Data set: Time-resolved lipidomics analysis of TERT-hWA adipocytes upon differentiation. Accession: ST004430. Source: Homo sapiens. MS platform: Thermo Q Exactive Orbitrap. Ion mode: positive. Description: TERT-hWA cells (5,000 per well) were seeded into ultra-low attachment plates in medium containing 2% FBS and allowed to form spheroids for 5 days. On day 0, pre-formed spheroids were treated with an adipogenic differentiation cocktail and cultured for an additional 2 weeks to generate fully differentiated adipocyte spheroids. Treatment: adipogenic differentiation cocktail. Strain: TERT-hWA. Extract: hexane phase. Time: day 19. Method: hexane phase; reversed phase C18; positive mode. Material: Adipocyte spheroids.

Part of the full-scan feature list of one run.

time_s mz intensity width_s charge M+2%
1222 848.7704 4.4e8 16 1 18
1222 921.7114 2.1e6 16 1 18
1222 577.5191 9.3e5 19 1 -
1222 911.6819 5.5e5 19 1 43
1222 989.6998 5.3e5 19 1 26
1222 361.2224 3.2e5 818 1 -
1225 848.8376 1.5e6 19 1 -
1228 829.7982 6.7e6 16 1 17
1228 394.3531 5.3e5 1215 - -
1228 828.7921 4.9e5 14 - -
1228 380.3374 2.8e5 1116 - -
1230 822.6509 8.2e5 13 1 -
1230 822.6284 3.7e5 16 - -
1230 308.2797 2.6e5 1260 - -
1233 822.7551 3.2e8 16 1 17
1233 827.7092 2.3e7 22 1 16
1233 549.4878 2.9e6 19 1 -
1233 906.8476 2.3e6 19 1 23
1233 895.6948 1.6e6 13 1 18
1233 892.8315 1.3e6 19 1 21
1233 551.5039 8.4e5 16 1 -
1233 879.8126 6.7e5 32 - -
1233 805.7278 5.2e5 16 1 31
1233 885.6663 4.9e5 19 1 40
1233 963.6820 4.4e5 16 1 21
1233 865.8029 4.0e5 32 - -
1233 1031.6731 3.2e5 19 1 -
1233 730.5835 3.1e5 16 1 -
1233 938.8370 2.8e5 19 1 -
1236 843.6831 3.4e6 27 1 22
1241 888.7998 6.1e5 16 1 -
1241 523.4723 5.1e5 19 1 -
1241 283.2634 3.7e5 1322 - -
1244 796.7396 3.7e7 16 1 15
1244 836.7691 2.6e6 22 1 20
1244 880.8304 5.6e5 16 1 15
1244 866.8158 2.8e5 19 1 -
1246 801.6947 6.4e6 19 1 16
1246 817.6689 9.6e5 19 1 20
1249 862.7853 3.0e6 19 1 25
